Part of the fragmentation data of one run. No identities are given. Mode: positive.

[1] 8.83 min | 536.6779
m (4-15%)	116.068 155.047 240.943 285.337 333.253 351.258 366.971 429.326 491.303 496.312 509.333 520.611
s (15-50%)	284.327 467.711 477.399 495.328 534.491
vs (>50%)	536.679

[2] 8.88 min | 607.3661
m (4-15%)	124.095 269.176 280.191 284.331 311.130 365.231 402.837 456.424 468.874 547.338 547.384 548.327 573.435 575.295 575.338 604.505 605.509
vs (>50%)	607.366

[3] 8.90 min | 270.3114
s (15-50%)	71.950 77.028 112.125 113.106 121.117 135.132 141.145 151.126 153.090 159.976 169.048 183.064 203.070 203.197 227.180 233.877 252.306
vs (>50%)	270.310

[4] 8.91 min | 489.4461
s (15-50%)	102.076 121.082 220.956 252.197 253.276 275.255 331.247 361.196 389.306 389.463 454.161 486.459 487.393 487.436 487.473 489.442
vs (>50%)	486.551 487.572

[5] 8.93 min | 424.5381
s (15-50%)	123.128 159.138 189.187 193.109 201.193 213.049 213.188 214.271 215.151 223.233 240.205 274.852 277.263 291.763 304.280 377.822 379.251
vs (>50%)	109.113

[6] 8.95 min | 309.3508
vs (>50%)	69.927 125.003 131.011 131.869 137.079 144.949 146.089 177.076 179.092 183.145 199.093 212.175 217.159 227.096 245.129 246.137 252.283 258.124

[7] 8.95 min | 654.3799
s (15-50%)	97.112 131.102 177.137 195.005 235.136 276.128 294.106 335.349 593.336 594.400 621.343 634.477 652.347 654.384
vs (>50%)	566.355 567.356 602.258 651.510

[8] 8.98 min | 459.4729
s (15-50%)	193.106 255.139 261.216 286.052 309.202 337.203 349.340 373.344
vs (>50%)	107.100 112.022 221.134 314.863 351.210 383.285 393.263 399.218 403.293 459.476

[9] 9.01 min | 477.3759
s (15-50%)	123.090 137.146 153.069 165.147 220.170 242.284 249.178 263.153 277.227 307.360 347.337 352.240 415.337 475.350 475.394
vs (>50%)	365.234 475.438 477.371

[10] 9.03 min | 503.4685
s (15-50%)	149.148 181.186 191.097 193.175 287.175 291.270 322.256 415.440 416.461 417.463 425.865 443.367 445.423 486.451 501.413 501.449
vs (>50%)	485.458 503.467

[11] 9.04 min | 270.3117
s (15-50%)	49.022 95.099 105.080 110.107 111.131 113.072 178.023 184.145 201.027 201.069 210.148 211.159 213.110 238.303 240.168 253.306
vs (>50%)	112.130 252.297

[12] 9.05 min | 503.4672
s (15-50%)	109.116 122.079 123.059 147.099 193.105 209.188 252.153 290.316 311.144 334.297 416.447 420.337 486.473 487.454
vs (>50%)	415.441 485.451 501.455 503.461

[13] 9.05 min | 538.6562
m (4-15%)	97.112 117.109 163.168 212.767 270.310 282.352 363.297 369.194 408.244 475.405 489.760 495.314 507.547 520.656 535.550 536.398
vs (>50%)	536.678 538.657

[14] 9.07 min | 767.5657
m (4-15%)	109.121 117.105 133.097 151.165 158.988 194.172 226.981 291.164 293.138 362.975 377.319 489.298 522.685 535.559 550.518 726.639 765.565
vs (>50%)	767.563

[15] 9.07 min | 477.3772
m (4-15%)	113.112 125.077 405.871 413.386 418.364 421.305
s (15-50%)	153.074 171.087 251.160 319.245 417.351 464.565 475.305 475.348 475.424 475.471
vs (>50%)	365.234 477.376

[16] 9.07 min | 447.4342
s (15-50%)	95.096 123.052 142.876 204.129 232.160 233.150 281.271 303.177 305.207 353.332 359.297 363.221 385.345 404.201 430.349 445.376
vs (>50%)	445.310 445.413

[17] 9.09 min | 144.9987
s (15-50%)	105.964 116.069 121.979 131.075 131.977 132.093 132.985 133.976
vs (>50%)	123.980

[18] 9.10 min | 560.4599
m (4-15%)	284.334 446.306 515.510
s (15-50%)	236.157 239.136 254.167 388.292 448.320 498.409 500.435 501.436 541.499 557.473 557.561 558.437 558.510 558.542
vs (>50%)	560.460

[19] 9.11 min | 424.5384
vs (>50%)	123.134 124.150 125.117 137.074 137.147 159.138 165.078 181.001 185.016 191.037 199.056 211.112 241.079 251.114 287.083 322.320 323.196 323.264

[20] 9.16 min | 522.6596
w (<4%)	133.116 179.084 193.108 277.170 310.783 355.119 424.215 482.322 487.485
m (4-15%)	121.122 128.087 161.156 186.087 291.300 360.934 435.290 487.388
vs (>50%)	522.660

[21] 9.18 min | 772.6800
s (15-50%)	107.101 139.102 150.130 180.111 186.146 226.976 231.212 294.974 335.265 353.320 362.960 371.145 420.962 430.976 473.375 505.406 770.937
vs (>50%)	772.687

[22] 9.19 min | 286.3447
s (15-50%)	119.102 133.134 134.087 136.099 144.104 171.119 175.163 196.224 203.206 210.251 211.112 214.236 227.048 238.284 262.024 266.336 267.012
vs (>50%)	284.327

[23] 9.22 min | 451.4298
s (15-50%)	123.092 149.112 153.073 165.104 190.160 226.122 277.257 335.218 449.452
vs (>50%)	147.133 163.090 192.211 381.304 431.291 433.870 448.346 449.337 451.435

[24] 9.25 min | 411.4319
s (15-50%)	110.117 111.135 123.092 133.079 149.151 169.113 190.927 236.239 242.277 259.193 278.793 282.270 285.185 319.176 339.323 344.236
vs (>50%)	46.063 109.115

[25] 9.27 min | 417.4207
s (15-50%)	111.095 163.129 167.124 183.085 201.075 221.084 246.193 254.050 275.234 277.253 305.253 333.278 360.355 361.276 371.292 401.312 401.376
vs (>50%)	417.419

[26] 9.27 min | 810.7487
m (4-15%)	168.048 175.171 186.150 199.191 264.206 277.144 293.179 326.223 347.189 419.387 755.617
s (15-50%)	361.234 417.423 418.306 474.380 474.413
vs (>50%)	417.304 473.374

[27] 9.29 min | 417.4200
s (15-50%)	109.115 139.099 161.100 169.061 192.086 193.106 206.219 227.117 262.182 285.150 301.208 303.135 317.247 359.332 360.269 401.396 415.380
vs (>50%)	417.420

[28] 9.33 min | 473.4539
s (15-50%)	123.054 135.019 135.067 136.091 172.138 291.280 360.361 361.191 361.237 371.369 377.304 400.336 413.396 415.398 471.399 471.409 471.437
vs (>50%)	473.455

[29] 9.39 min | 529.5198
s (15-50%)	133.081 196.124 219.235 279.242 289.276 307.151 391.327 392.273 396.399 431.349 437.364 467.439 469.423 489.429 527.468
vs (>50%)	461.306 526.420 527.508

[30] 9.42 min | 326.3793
s (15-50%)	97.126 111.017 111.099 113.070 123.097 136.971 164.047 171.132 187.243 197.229 239.157 283.184 285.330 286.334 307.371 324.310
vs (>50%)	284.327 326.382

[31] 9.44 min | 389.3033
s (15-50%)	97.075 131.100 149.041 166.100 175.147 177.068 249.140 256.196 292.198 295.186 299.177 305.214 305.246 312.364 325.257 368.257 387.281
vs (>50%)	389.298

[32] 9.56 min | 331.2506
m (4-15%)	150.060 169.102
s (15-50%)	109.109 119.096 147.140 177.105 181.178 203.089 237.130 243.157 275.208 280.181 291.154 329.236
vs (>50%)	263.172 329.196 331.251

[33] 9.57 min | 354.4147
s (15-50%)	92.089 107.099 136.913 147.128 153.151 158.113 165.188 185.137 203.104 236.254 270.314 282.318 287.217 335.393 338.380 354.414
vs (>50%)	158.170 284.330

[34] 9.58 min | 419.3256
s (15-50%)	90.986 127.095 135.130 149.043 158.998 249.150 291.147 305.242 309.219 373.363 401.340 416.461 417.349
vs (>50%)	125.037 164.108 263.162 417.212 417.305

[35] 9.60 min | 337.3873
vs (>50%)	94.084 100.069 105.078 121.117 123.055 123.137 125.141 127.090 141.187 189.184 221.149 224.130 239.099 249.210 281.201 298.351 321.170 335.229

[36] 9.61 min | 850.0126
m (4-15%)	117.105 157.126 207.169 215.175 226.983 236.205 287.349 338.389 356.963 362.962 378.794 380.341 399.246 419.253 654.033 846.193 847.690
vs (>50%)	510.618

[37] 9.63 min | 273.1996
s (15-50%)	95.099 125.081 133.008 137.107 161.148 173.128 184.910 187.153 189.162
vs (>50%)	135.093 273.200

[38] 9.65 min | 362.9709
s (15-50%)	62.068 142.104 191.089 193.100 229.228 245.210 263.227 273.195 281.826 293.179 301.263 303.201 319.235 345.219 360.253 361.271
vs (>50%)	158.984 361.314

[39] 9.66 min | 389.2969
m (4-15%)	122.136 177.184 181.098 184.918 217.124 235.154 245.216 246.843 249.178 251.155 255.149 282.327 303.267 334.213 347.211 387.287 387.323
vs (>50%)	389.301

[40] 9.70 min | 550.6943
m (4-15%)	113.074 138.111 170.137 193.183 210.212 219.244 307.194 319.298 321.275 335.230 360.972 497.490 524.908 530.601 547.926 548.418
s (15-50%)	548.539
vs (>50%)	550.694

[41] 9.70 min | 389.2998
m (4-15%)	163.062 174.116 176.168 179.006 185.130 231.112 235.127 266.181 272.035 285.211 291.199 303.228 320.286 333.231 358.333 374.256
s (15-50%)	387.281
vs (>50%)	389.296

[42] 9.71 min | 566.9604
s (15-50%)	117.105 135.126 157.126 158.986 179.126 203.200 228.981 282.346 331.224 365.994 520.654 521.646 548.632 563.441 564.467 565.368 565.427
vs (>50%)	226.978

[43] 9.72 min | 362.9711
s (15-50%)	137.079 151.090 177.110 198.206 263.162 275.213 301.174 303.187 305.260 305.284 305.327 307.153 360.272 361.223 361.235
vs (>50%)	158.983 361.283 361.310

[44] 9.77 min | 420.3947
s (15-50%)	108.068 114.104 120.072 155.054 193.110 211.121 293.165 303.253 330.226 333.278 360.314 360.366 361.206 363.259 377.253 401.356 418.422
vs (>50%)	122.072

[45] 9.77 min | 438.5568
s (15-50%)	123.128 125.112 209.107 305.214 307.184 371.204
vs (>50%)	109.121 111.092 123.056 137.151 139.055 176.155 188.189 203.135 212.874 215.132 227.087 436.353

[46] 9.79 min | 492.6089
s (15-50%)	123.057 137.077 178.122 193.113 279.231 338.074 353.305 375.311 413.279 423.261 430.329 431.441 462.364 463.855 489.390 490.375 490.493
vs (>50%)	490.595

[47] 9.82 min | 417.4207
s (15-50%)	74.054 121.118 123.053 174.851 199.119 200.123 235.187 264.160 303.200 307.196 308.194 321.259 333.220 334.249 401.361 415.337
vs (>50%)	122.071 415.295

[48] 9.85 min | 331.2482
s (15-50%)	128.962 133.116 157.106 169.014 187.093 201.157 212.129 215.154 229.147 233.150 255.152 271.126 271.198 272.169 273.195 276.223 329.228
vs (>50%)	331.248

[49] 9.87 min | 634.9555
m (4-15%)	158.983 193.117 227.984 235.154 267.165 294.965 307.294 316.227 381.230 409.323 487.448 599.457 615.555 631.599 631.635 631.717 632.575
vs (>50%)	226.978

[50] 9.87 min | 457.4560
s (15-50%)	75.955 151.163 189.113 205.106 215.149 235.157 246.146 260.133 289.093 302.082 313.237 321.181 371.290 399.289 403.253 455.322 455.356
vs (>50%)	457.454

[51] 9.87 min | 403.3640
s (15-50%)	107.095 108.076 111.101 113.110 165.114 178.118 213.127 249.172 259.158 315.209 317.233 347.304 401.358
vs (>50%)	123.057 247.190 247.231 345.276 403.365

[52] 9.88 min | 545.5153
s (15-50%)	142.959 167.125 304.259 347.231 425.285 474.416 502.554 510.835 511.374 543.337 543.615
vs (>50%)	279.168 503.548 528.516 543.441 543.489 543.560 545.513

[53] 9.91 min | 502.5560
s (15-50%)	107.097 153.078 153.120 191.097 191.166 299.018 320.906 379.906 415.426 437.311 443.421 466.838 500.507
vs (>50%)	193.106 416.444 433.414 499.409 500.572

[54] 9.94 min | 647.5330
m (4-15%)	151.133 173.135 193.105 226.976 242.951 276.945 293.222 306.934 424.337 527.542 589.501 645.332 645.583
s (15-50%)	535.453 644.608 645.538 645.619
vs (>50%)	647.532

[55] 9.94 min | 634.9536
m (4-15%)	101.013 227.979 261.177 296.223 403.248 405.393 571.527 574.464 598.482
s (15-50%)	158.983 165.153 294.971 353.238 362.969 614.466 631.532 632.591
vs (>50%)	226.979

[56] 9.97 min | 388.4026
vs (>50%)	113.002 113.071 132.978 149.036 182.141 192.094 219.128 221.146 229.122 233.119 291.249 296.353 318.242 331.232 332.192 337.404 341.234 345.270

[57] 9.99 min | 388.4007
vs (>50%)	97.083 115.087 156.137 166.111 184.908 223.148 224.020 224.122 225.127 251.165 277.182 287.191 311.284 318.316 331.250 331.308 370.250 385.252

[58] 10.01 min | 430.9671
m (4-15%)	55.013 211.135 333.206 339.899 373.313 373.360 389.244 392.260 404.292 428.258 428.372 429.259 429.307 429.356
s (15-50%)	158.982 429.383 429.422
vs (>50%)	226.977

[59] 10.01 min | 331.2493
m (4-15%)	280.811
s (15-50%)	101.073 119.093 123.090 128.967 139.130 157.036 175.129 178.100 195.122 200.959 215.151 273.201 312.240 329.239
vs (>50%)	331.247

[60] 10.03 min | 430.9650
m (4-15%)	95.102 241.003 310.377
s (15-50%)	149.078 178.140 209.111 226.980 248.203 305.258 314.226 317.186 319.213 363.239 373.283 424.402 429.256 429.363
vs (>50%)	158.987

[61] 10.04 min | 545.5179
s (15-50%)	111.059 133.113 154.149 219.174 262.083 291.275 380.382 391.357 417.269 485.445 487.445 503.573 543.462 543.582 543.647
vs (>50%)	502.567 542.651 543.514

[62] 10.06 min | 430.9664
s (15-50%)	90.989 111.094 177.114 178.112 181.137 243.150 261.172 277.175 295.178 300.271 329.241 331.292 332.235 412.278
vs (>50%)	158.980 226.974 429.313 429.354

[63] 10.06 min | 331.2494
m (4-15%)	147.132 173.072 187.239 250.763 264.140 269.299
s (15-50%)	91.069 103.022 103.112 123.134 142.973 187.168 215.142 273.164 273.190 291.873 301.168
vs (>50%)	331.246

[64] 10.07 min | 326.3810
s (15-50%)	91.062 95.094 135.130 137.152 149.070 155.125 188.128 189.101 191.088 194.190 198.211 240.293 256.292 270.309 282.265 308.364
vs (>50%)	116.122 326.382

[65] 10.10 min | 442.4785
s (15-50%)	102.071 123.126 158.075 209.095 228.218 261.172 293.155 329.277 340.178 353.298 357.312 373.239 375.292
vs (>50%)	116.079 252.292 270.300 312.312 330.333

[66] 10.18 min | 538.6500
m (4-15%)	147.081 151.167 254.308 256.297 300.096 359.068 415.073 416.083 495.303 520.630 535.472
s (15-50%)	149.056 281.076 299.089 492.602 520.592
vs (>50%)	536.629 538.644

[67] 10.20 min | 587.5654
s (15-50%)	165.101 193.102 226.977 272.161 280.299 286.346 312.914 375.359 473.440 487.445 499.517 499.546 527.496 584.973 585.460 585.619
vs (>50%)	585.547 587.562

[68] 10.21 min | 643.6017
s (15-50%)	209.097 232.150 279.223 291.261 294.193 333.308 335.233 441.382 572.604 585.545 599.540
vs (>50%)	158.978 226.971 501.489 511.455 641.498 641.597 641.635

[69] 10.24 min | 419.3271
s (15-50%)	109.112 193.100 207.088 255.180 263.142 263.181 287.250 291.156 293.191 294.174 301.189 306.253 313.231 317.249 359.297 417.292
vs (>50%)	401.346 417.327

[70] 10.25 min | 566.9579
m (4-15%)	133.119 197.067 209.170 218.133 237.126 279.147 316.196 323.211 362.963 499.469 520.631 564.655 564.697
s (15-50%)	158.977 284.317 563.436 565.377
vs (>50%)	226.972

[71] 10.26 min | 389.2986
vs (>50%)	123.086 135.128 149.034 174.127 186.897 205.107 207.156 211.114 248.122 279.140 285.205 331.227 337.200 341.233 359.251 373.228 373.297 387.277

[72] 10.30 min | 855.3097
s (15-50%)	122.108 184.098 205.135 295.058 303.234 362.971 378.949 430.970 446.952 447.975 518.414 791.100 851.677 851.880 853.694 853.750
vs (>50%)	226.979 855.319

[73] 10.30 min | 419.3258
s (15-50%)	53.011 82.020 127.051 134.048 177.156 203.091 221.141 250.221 331.263 349.319 357.279 371.287 399.272 417.220 417.308 417.318 417.374
vs (>50%)	419.320

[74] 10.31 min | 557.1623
m (4-15%)	188.130 231.126 333.313 354.956 419.153
s (15-50%)	216.947 218.953 226.981 227.980 335.344 553.523 554.440 554.640 554.964 555.414 555.449 555.533
vs (>50%)	557.165

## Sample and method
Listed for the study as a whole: Acropora, Porites
Mass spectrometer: maXis
Preparation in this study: Tissue discs extracted in 70% methanol/30% water; Bruker maXis qTOF, water-acetonitrile gradient with 0.1% formic acid, 0.5 ml/min, positive mode data-dependent MS/MS.
Sample: extract: 70% methanol; setting: Malden island; method: maXis qTOF positive mode; material: coral or algae tissue disc; transect sample: D
Dataset: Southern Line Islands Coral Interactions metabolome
